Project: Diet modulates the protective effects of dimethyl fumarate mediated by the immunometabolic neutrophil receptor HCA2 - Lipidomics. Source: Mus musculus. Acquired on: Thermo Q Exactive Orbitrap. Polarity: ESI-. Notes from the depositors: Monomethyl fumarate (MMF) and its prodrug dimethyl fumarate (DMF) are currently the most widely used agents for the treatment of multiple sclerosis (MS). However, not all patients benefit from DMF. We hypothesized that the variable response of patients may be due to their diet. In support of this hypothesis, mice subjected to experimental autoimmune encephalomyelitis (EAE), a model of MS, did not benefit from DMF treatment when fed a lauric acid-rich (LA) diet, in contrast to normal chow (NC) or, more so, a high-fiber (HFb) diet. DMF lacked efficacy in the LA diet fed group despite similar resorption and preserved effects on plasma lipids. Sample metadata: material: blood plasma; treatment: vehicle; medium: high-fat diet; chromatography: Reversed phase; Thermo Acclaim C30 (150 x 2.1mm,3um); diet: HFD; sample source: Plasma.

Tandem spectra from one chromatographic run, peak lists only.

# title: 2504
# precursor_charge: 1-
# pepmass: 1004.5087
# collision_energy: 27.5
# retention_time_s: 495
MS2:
91.9737 (24)
91.9793 (12)
112.9870 (100)
190.0386 (7)
674.1328 (8)
736.0033 (8)

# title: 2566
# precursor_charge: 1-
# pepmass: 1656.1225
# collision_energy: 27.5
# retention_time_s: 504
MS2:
168.0439 (6)
224.0700 (5)
229.1965 (6)
255.2334 (71)
256.2368 (14)
283.2431 (42)
284.2475 (10)
327.2332 (100)
328.2368 (22)
462.2991 (5)
480.3095 (20)
481.3141 (6)
790.5389 (35)
791.5426 (29)

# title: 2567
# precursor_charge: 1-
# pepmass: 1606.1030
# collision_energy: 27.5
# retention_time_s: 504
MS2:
144.7849 (13)
145.3221 (13)
160.4718 (15)
234.7048 (17)
255.2333 (100)
277.2176 (84)
278.2201 (23)
279.7336 (20)
308.2058 (20)
327.2335 (37)
328.2372 (25)
347.2683 (22)
365.3214 (22)
398.5468 (22)
480.3102 (30)
518.0996 (27)
579.6984 (26)
741.5268 (36)

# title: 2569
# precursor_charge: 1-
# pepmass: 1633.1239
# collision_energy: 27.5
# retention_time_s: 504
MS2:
130.8877 (32)
139.0461 (29)
154.5922 (34)
181.7995 (36)
189.2701 (40)
200.0954 (48)
236.4510 (40)
255.2330 (50)
277.2170 (76)
279.2324 (100)
327.2333 (55)
445.6215 (56)
779.3878 (62)
1295.3164 (72)
1297.6243 (86)

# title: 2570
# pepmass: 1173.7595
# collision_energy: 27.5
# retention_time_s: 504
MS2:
91.9771 (43)
217.8676 (14)
257.1529 (14)
259.0198 (14)
393.4208 (13)
417.8120 (12)
580.2103 (13)
1173.7656 (100)

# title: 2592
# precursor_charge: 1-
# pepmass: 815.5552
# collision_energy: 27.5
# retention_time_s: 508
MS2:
91.9740 (10)
112.9872 (100)
168.0435 (4)
267.2336 (8)
268.2370 (5)
279.2326 (19)
280.2359 (13)
687.5471 (9)

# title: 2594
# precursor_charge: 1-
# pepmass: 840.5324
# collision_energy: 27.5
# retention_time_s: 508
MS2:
91.9732 (100)
91.9796 (33)
255.2333 (75)
283.2429 (43)
327.2347 (83)
343.6718 (16)
418.8974 (16)
480.3063 (20)
490.7137 (15)

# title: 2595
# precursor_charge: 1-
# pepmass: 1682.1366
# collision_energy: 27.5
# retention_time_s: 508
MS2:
120.8856 (16)
140.6716 (15)
153.7931 (16)
154.2920 (18)
203.8334 (16)
255.2345 (31)
281.2493 (26)
283.2434 (26)
327.2346 (100)
329.2515 (38)
444.4543 (23)
481.4526 (24)

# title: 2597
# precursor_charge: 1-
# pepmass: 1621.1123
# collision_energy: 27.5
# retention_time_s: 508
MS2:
111.8182 (8)
112.9872 (100)
140.1223 (8)
179.2406 (12)
182.6233 (11)
314.5639 (13)
376.9146 (15)
399.3542 (14)
410.0025 (13)
460.7186 (16)
555.3923 (16)
559.9999 (17)
614.3016 (16)
687.5443 (90)
688.5466 (41)
768.8906 (16)

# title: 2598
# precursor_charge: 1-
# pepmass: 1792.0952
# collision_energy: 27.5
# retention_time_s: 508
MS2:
124.6010 (50)
132.3598 (49)
137.0842 (59)
138.0898 (49)
278.5415 (62)
550.9722 (79)
1521.0929 (100)

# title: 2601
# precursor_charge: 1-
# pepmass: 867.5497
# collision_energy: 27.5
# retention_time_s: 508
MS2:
61.9882 (100)
69.9031 (14)
75.0136 (14)
91.9754 (78)
129.1614 (16)
292.9921 (17)
340.9264 (18)
689.0042 (18)

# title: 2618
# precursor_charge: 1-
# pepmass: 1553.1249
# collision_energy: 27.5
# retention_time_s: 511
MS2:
168.0442 (8)
255.2332 (3)
327.2331 (4)
687.5455 (100)
790.5356 (3)

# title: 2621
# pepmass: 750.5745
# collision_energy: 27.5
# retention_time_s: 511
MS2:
78.9594 (8)
91.9770 (11)
168.0443 (23)
169.0478 (6)
170.0489 (5)
227.2023 (59)
255.2059 (3)
255.2333 (100)
688.5457 (6)
689.5466 (9)
690.5560 (69)

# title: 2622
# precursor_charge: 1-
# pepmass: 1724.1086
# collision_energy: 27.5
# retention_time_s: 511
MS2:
150.8821 (49)
153.4873 (47)
156.1314 (47)
198.3815 (48)
280.1754 (73)
280.7935 (63)
634.4415 (84)
964.4957 (98)
1423.0530 (100)

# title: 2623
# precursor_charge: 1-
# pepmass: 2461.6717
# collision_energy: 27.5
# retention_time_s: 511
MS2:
180.8555 (10)
184.8698 (9)
238.2530 (9)
251.2479 (10)
255.2326 (76)
283.2434 (36)
327.2337 (100)
328.2363 (16)
480.3129 (23)
493.5085 (12)
571.9621 (13)
594.1462 (13)
790.5414 (67)
791.5425 (15)

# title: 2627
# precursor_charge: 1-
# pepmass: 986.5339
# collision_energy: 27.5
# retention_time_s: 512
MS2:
77.9410 (8)
91.9747 (100)
112.9872 (93)
577.4206 (9)
593.3832 (8)
732.7074 (8)

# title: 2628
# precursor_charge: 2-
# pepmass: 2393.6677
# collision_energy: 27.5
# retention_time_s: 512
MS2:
328.5286 (53)
392.7344 (59)
431.5309 (58)
717.7288 (63)
795.3670 (73)
803.6326 (66)
846.9987 (71)
1250.6260 (78)
1379.6606 (80)
2573.4470 (100)
4289.6714 (99)

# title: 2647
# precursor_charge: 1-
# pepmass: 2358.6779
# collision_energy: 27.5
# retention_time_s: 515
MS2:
168.0441 (12)
173.5825 (5)
188.4790 (6)
202.8414 (6)
207.0787 (5)
239.2757 (5)
310.2690 (6)
327.2337 (10)
515.9572 (7)
687.5469 (100)
688.5530 (19)
726.6761 (8)
771.8157 (8)
1078.9277 (9)

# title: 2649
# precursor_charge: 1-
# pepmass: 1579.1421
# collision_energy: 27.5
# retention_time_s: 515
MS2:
168.0436 (15)
188.3781 (4)
192.3928 (4)
327.2326 (8)
391.3905 (5)
417.5921 (5)
443.8652 (5)
687.5466 (100)
688.5486 (52)
732.2773 (5)
806.3255 (5)
1106.2611 (8)
1459.9227 (6)

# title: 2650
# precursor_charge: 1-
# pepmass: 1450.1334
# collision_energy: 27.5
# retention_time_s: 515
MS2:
107.0112 (6)
143.9379 (6)
145.8158 (6)
168.0440 (9)
219.8508 (5)
347.0853 (6)
520.7283 (7)
687.5439 (100)
688.5482 (82)
1240.1815 (7)

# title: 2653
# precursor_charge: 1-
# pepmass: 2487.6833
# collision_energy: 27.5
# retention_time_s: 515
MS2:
196.5320 (38)
318.0793 (44)
327.2331 (100)
329.9723 (41)
386.4173 (43)
515.3938 (52)
790.5431 (71)
816.5612 (55)
1163.1145 (62)
1253.5414 (53)
1555.0662 (63)
1592.7094 (65)
2051.6296 (69)
2128.2131 (61)

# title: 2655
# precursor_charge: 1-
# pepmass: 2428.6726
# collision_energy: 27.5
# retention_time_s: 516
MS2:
197.8706 (25)
222.0558 (24)
264.3208 (29)
307.5115 (30)
317.9707 (30)
346.7360 (27)
397.4784 (31)
482.9600 (38)
511.1130 (30)
687.5472 (100)
1392.5734 (41)
1435.2014 (49)
1991.5381 (42)

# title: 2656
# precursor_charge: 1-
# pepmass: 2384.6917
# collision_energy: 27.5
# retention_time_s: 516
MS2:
168.0449 (9)
174.0554 (7)
299.6597 (8)
310.4809 (10)
377.8603 (10)
494.4219 (11)
687.5464 (100)
688.5428 (16)
1370.2681 (14)

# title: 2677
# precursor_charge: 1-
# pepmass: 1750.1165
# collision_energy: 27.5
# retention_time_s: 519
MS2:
192.6918 (45)
198.1719 (49)
736.9876 (78)
1158.1851 (81)
1737.5497 (100)

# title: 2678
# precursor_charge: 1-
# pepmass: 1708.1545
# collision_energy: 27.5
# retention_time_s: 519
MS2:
191.3005 (37)
229.4711 (47)
256.2515 (44)
270.3139 (38)
281.2500 (100)
327.2327 (52)
371.9364 (43)
518.6066 (55)
723.6219 (55)
923.7403 (49)
1047.2687 (62)
1332.5614 (55)

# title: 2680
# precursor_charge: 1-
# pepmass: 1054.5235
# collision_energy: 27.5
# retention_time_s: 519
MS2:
74.0482 (9)
91.9764 (50)
112.9871 (100)
145.9919 (10)

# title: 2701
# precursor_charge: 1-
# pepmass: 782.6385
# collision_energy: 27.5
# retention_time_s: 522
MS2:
78.9594 (13)
168.0441 (48)
722.6175 (100)

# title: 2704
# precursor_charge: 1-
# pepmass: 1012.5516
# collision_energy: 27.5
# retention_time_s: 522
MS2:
78.8981 (8)
91.9734 (34)
112.9871 (100)
116.0571 (10)
133.0736 (9)
633.4202 (11)

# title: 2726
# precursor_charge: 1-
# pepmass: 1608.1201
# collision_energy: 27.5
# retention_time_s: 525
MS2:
255.2088 (4)
255.2334 (41)
259.2418 (5)
303.2331 (100)
480.3116 (12)
766.5416 (32)

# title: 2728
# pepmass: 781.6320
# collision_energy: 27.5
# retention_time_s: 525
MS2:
78.9595 (14)
91.9752 (69)
92.9199 (8)
120.0718 (7)
134.1339 (7)
168.0438 (51)
212.1750 (9)
721.6089 (100)
